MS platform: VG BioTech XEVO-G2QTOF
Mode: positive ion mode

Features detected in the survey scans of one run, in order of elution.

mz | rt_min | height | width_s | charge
162.021 | 1.34 | 3.7e2 | 1 | -
130.966 | 1.34 | 3.3e2 | 2 | -
146.093 | 1.34 | 6.8e2 | 2 | -
162.025 | 1.35 | 3.6e2 | 2 | -
196.064 | 1.35 | 3.2e2 | 2 | -
130.087 | 1.36 | 8.1e2 | 3 | -
186.957 | 1.36 | 3.6e2 | 2 | -
113.967 | 1.36 | 3.5e2 | 1 | -
130.084 | 1.36 | 6.5e2 | 1 | -
128.952 | 1.36 | 4.0e2 | 2 | -
146.090 | 1.37 | 4.2e2 | 1 | -
157.015 | 1.37 | 3.2e2 | 1 | -
196.046 | 1.37 | 3.2e2 | 1 | -
163.941 | 1.37 | 4.0e2 | 2 | -
130.967 | 1.37 | 4.0e2 | 1 | -
158.961 | 1.38 | 7.0e2 | 2 | -
196.064 | 1.38 | 3.3e2 | 1 | -
396.990 | 1.39 | 3.4e2 | 1 | -
233.061 | 1.39 | 3.6e2 | 1 | -
118.032 | 1.39 | 3.9e2 | 4 | -
116.071 | 1.39 | 3.9e2 | 1 | -
130.052 | 1.40 | 4.2e2 | 1 | -
158.961 | 1.40 | 8.3e2 | 4 | -
196.047 | 1.40 | 4.8e2 | 0 | 1
135.945 | 1.41 | 4.4e2 | 5 | -
182.033 | 1.41 | 7.6e2 | 1 | -
233.062 | 1.41 | 4.9e2 | 1 | -
162.022 | 1.42 | 5.9e2 | 3 | -
113.965 | 1.42 | 3.3e2 | 3 | -
113.962 | 1.42 | 4.0e2 | 1 | -
196.062 | 1.43 | 4.4e2 | 2 | -
128.951 | 1.43 | 4.2e2 | 1 | -
130.048 | 1.44 | 4.6e2 | 0 | -
182.986 | 1.44 | 3.2e2 | 0 | -
158.963 | 1.45 | 7.9e2 | 1 | -
303.142 | 1.45 | 3.3e2 | 2 | -
196.049 | 1.46 | 4.8e2 | 1 | 1
233.066 | 1.46 | 3.5e2 | 2 | -
155.975 | 1.47 | 3.5e2 | 3 | -
162.022 | 1.48 | 6.1e2 | 3 | -
196.047 | 1.48 | 5.5e2 | 1 | -
309.097 | 1.48 | 6.0e2 | 1 | -
129.019 | 1.48 | 4.0e2 | 1 | -
186.959 | 1.49 | 3.8e2 | 1 | -
201.959 | 1.49 | 4.0e2 | 1 | -
124.038 | 1.49 | 4.9e2 | 1 | -
348.069 | 1.50 | 4.1e2 | 1 | -
135.948 | 1.51 | 4.1e2 | 1 | -
196.047 | 1.51 | 5.5e2 | 1 | -
302.142 | 1.51 | 3.9e2 | 1 | -
196.051 | 1.51 | 5.0e2 | 1 | -
309.094 | 1.51 | 4.7e2 | 1 | -
186.956 | 1.52 | 4.0e2 | 2 | -
169.033 | 1.52 | 5.5e2 | 1 | -
233.058 | 1.52 | 7.0e2 | 2 | -
163.944 | 1.53 | 3.5e2 | 2 | -
162.021 | 1.54 | 8.4e2 | 1 | -
169.036 | 1.54 | 5.9e2 | 6 | -
309.098 | 1.54 | 6.3e2 | 1 | -
128.953 | 1.54 | 3.4e2 | 1 | -
186.959 | 1.54 | 3.2e2 | 2 | -
233.057 | 1.55 | 7.2e2 | 1 | -
196.048 | 1.55 | 5.5e2 | 2 | -
158.960 | 1.55 | 9.2e2 | 2 | -
133.030 | 1.56 | 3.3e2 | 1 | -
201.957 | 1.56 | 4.8e2 | 0 | -
128.950 | 1.56 | 4.3e2 | 3 | -
196.049 | 1.57 | 6.2e2 | 2 | -
186.956 | 1.57 | 5.2e2 | 3 | -
135.945 | 1.59 | 5.3e2 | 3 | -
121.065 | 1.60 | 4.6e2 | 3 | -
310.080 | 1.60 | 3.3e2 | 1 | -
201.956 | 1.61 | 4.1e2 | 5 | -
310.094 | 1.61 | 5.5e2 | 3 | -
309.084 | 1.61 | 4.0e2 | 1 | -
139.003 | 1.61 | 3.7e2 | 5 | -
139.004 | 1.62 | 3.5e2 | 1 | -
228.964 | 1.62 | 5.6e2 | 1 | -
309.093 | 1.62 | 8.5e2 | 2 | -
205.950 | 1.63 | 5.9e2 | 1 | -
121.066 | 1.63 | 3.6e2 | 3 | -
303.956 | 1.63 | 5.7e2 | 1 | -
113.964 | 1.64 | 5.3e2 | 1 | -
256.962 | 1.64 | 3.9e2 | 1 | -
157.011 | 1.64 | 3.3e2 | 1 | -
196.064 | 1.64 | 3.5e2 | 1 | -
206.956 | 1.65 | 3.3e2 | 1 | -
233.946 | 1.65 | 6.2e2 | 2 | 1
213.962 | 1.65 | 5.4e2 | 1 | -
188.944 | 1.65 | 4.3e2 | 1 | -
358.095 | 1.65 | 3.4e2 | 1 | -
157.014 | 1.66 | 4.7e2 | 3 | -
113.967 | 1.66 | 3.7e2 | 0 | -
158.960 | 1.66 | 3.5e2 | 1 | -
361.958 | 1.66 | 4.8e2 | 2 | -
187.938 | 1.66 | 3.7e2 | 1 | -
233.060 | 1.66 | 5.4e2 | 1 | -
256.958 | 1.66 | 3.3e2 | 2 | -
256.964 | 1.67 | 5.0e2 | 2 | -
304.958 | 1.67 | 3.9e2 | 1 | 1
188.948 | 1.67 | 3.6e2 | 3 | -
327.974 | 1.67 | 3.3e2 | 2 | -
201.958 | 1.68 | 5.3e2 | 1 | -
213.963 | 1.68 | 4.1e2 | 2 | -
188.947 | 1.68 | 4.3e2 | 3 | -
157.011 | 1.68 | 3.8e2 | 0 | -
162.021 | 1.69 | 4.6e2 | 1 | -
358.099 | 1.69 | 4.5e2 | 1 | -
401.946 | 1.69 | 3.3e2 | 1 | -
411.010 | 1.70 | 3.6e2 | 1 | -
286.949 | 1.70 | 3.2e2 | 2 | -
263.085 | 1.70 | 4.2e2 | 1 | -
358.094 | 1.70 | 3.9e2 | 1 | -
111.008 | 1.70 | 3.2e2 | 4 | -
131.053 | 1.70 | 3.6e2 | 2 | -
188.950 | 1.70 | 4.8e2 | 1 | -
233.944 | 1.70 | 4.6e2 | 1 | -
401.951 | 1.71 | 3.6e2 | 1 | 1
358.101 | 1.71 | 5.4e2 | 1 | -
121.065 | 1.71 | 4.2e2 | 1 | -
361.962 | 1.72 | 5.9e2 | 1 | -
213.963 | 1.72 | 5.3e2 | 4 | -
401.956 | 1.72 | 3.3e2 | 2 | -
188.949 | 1.73 | 3.8e2 | 1 | -
136.075 | 1.74 | 8.5e2 | 5 | -
201.956 | 1.74 | 4.9e2 | 6 | -
139.005 | 1.74 | 7.9e2 | 1 | -
147.047 | 1.74 | 3.5e2 | 1 | -
308.087 | 1.75 | 3.8e2 | 2 | -
327.972 | 1.75 | 4.8e2 | 1 | -
263.090 | 1.75 | 4.1e2 | 1 | -
361.956 | 1.75 | 6.7e2 | 4 | -
157.012 | 1.75 | 5.5e2 | 4 | -
304.953 | 1.76 | 3.6e2 | 1 | -
132.048 | 1.76 | 3.2e2 | 2 | -
168.069 | 1.76 | 3.3e2 | 1 | -
343.945 | 1.76 | 3.3e2 | 0 | -
411.015 | 1.76 | 3.7e2 | 0 | -
141.961 | 1.77 | 4.7e2 | 1 | -
188.948 | 1.77 | 4.4e2 | 1 | -
256.966 | 1.77 | 4.3e2 | 1 | -
229.974 | 1.77 | 3.3e2 | 2 | -
233.949 | 1.77 | 7.5e2 | 2 | -
215.019 | 1.78 | 3.3e2 | 1 | -
361.966 | 1.78 | 4.7e2 | 1 | -
113.964 | 1.78 | 4.0e2 | 2 | -
358.098 | 1.78 | 7.2e2 | 3 | -
141.959 | 1.78 | 4.1e2 | 5 | -
213.965 | 1.78 | 5.8e2 | 2 | -
256.959 | 1.79 | 4.6e2 | 1 | -
358.103 | 1.79 | 5.7e2 | 2 | -
157.015 | 1.79 | 5.6e2 | 3 | -
121.067 | 1.79 | 5.1e2 | 1 | -
263.093 | 1.79 | 3.3e2 | 1 | -
205.953 | 1.79 | 9.0e2 | 2 | -
179.049 | 1.79 | 3.4e2 | 1 | -
327.971 | 1.80 | 3.7e2 | 3 | -
188.949 | 1.80 | 4.0e2 | 2 | -
157.012 | 1.81 | 3.8e2 | 2 | -
121.063 | 1.81 | 3.3e2 | 1 | -
304.955 | 1.81 | 3.6e2 | 4 | -
233.945 | 1.82 | 6.2e2 | 3 | -
213.963 | 1.82 | 4.4e2 | 1 | -
256.962 | 1.82 | 6.0e2 | 2 | -
121.065 | 1.82 | 3.5e2 | 1 | -
229.977 | 1.82 | 3.5e2 | 2 | -
213.968 | 1.82 | 3.3e2 | 1 | -
401.953 | 1.83 | 5.3e2 | 1 | -
263.087 | 1.83 | 4.1e2 | 2 | -
393.981 | 1.83 | 3.2e2 | 1 | -
491.976 | 1.84 | 3.8e2 | 1 | -
233.950 | 1.84 | 4.9e2 | 1 | -
360.097 | 1.85 | 6.9e2 | 1 | -
396.056 | 1.85 | 6.1e2 | 2 | -
129.063 | 1.85 | 3.8e2 | 1 | -
87.027 | 1.85 | 6.4e2 | 2 | -
326.971 | 1.85 | 5.8e2 | 1 | -
795.153 | 1.86 | 8.9e2 | 1 | -
98.061 | 1.86 | 4.1e2 | 2 | -
157.016 | 1.86 | 3.4e2 | 1 | -
164.075 | 1.86 | 5.0e2 | 2 | -
173.140 | 1.86 | 4.7e2 | 1 | -
325.077 | 1.86 | 9.1e2 | 2 | -
129.037 | 1.86 | 8.0e2 | 2 | -
129.060 | 1.86 | 4.7e2 | 1 | -
928.006 | 1.86 | 4.4e2 | 2 | -
131.053 | 1.86 | 4.3e2 | 1 | -
795.144 | 1.86 | 8.4e2 | 1 | -
928.023 | 1.86 | 3.7e2 | 2 | -
129.063 | 1.87 | 4.9e2 | 1 | -
438.052 | 1.87 | 3.4e2 | 3 | -
158.963 | 1.87 | 3.3e2 | 1 | -
229.153 | 1.87 | 6.8e2 | 2 | -
193.052 | 1.87 | 3.5e2 | 1 | -
229.157 | 1.88 | 5.2e2 | 1 | -
491.973 | 1.88 | 4.2e2 | 3 | -
333.137 | 1.88 | 3.6e2 | 1 | -
124.040 | 1.88 | 5.0e2 | 3 | -
211.063 | 1.88 | 4.6e2 | 2 | -
619.132 | 1.88 | 4.4e2 | 1 | -
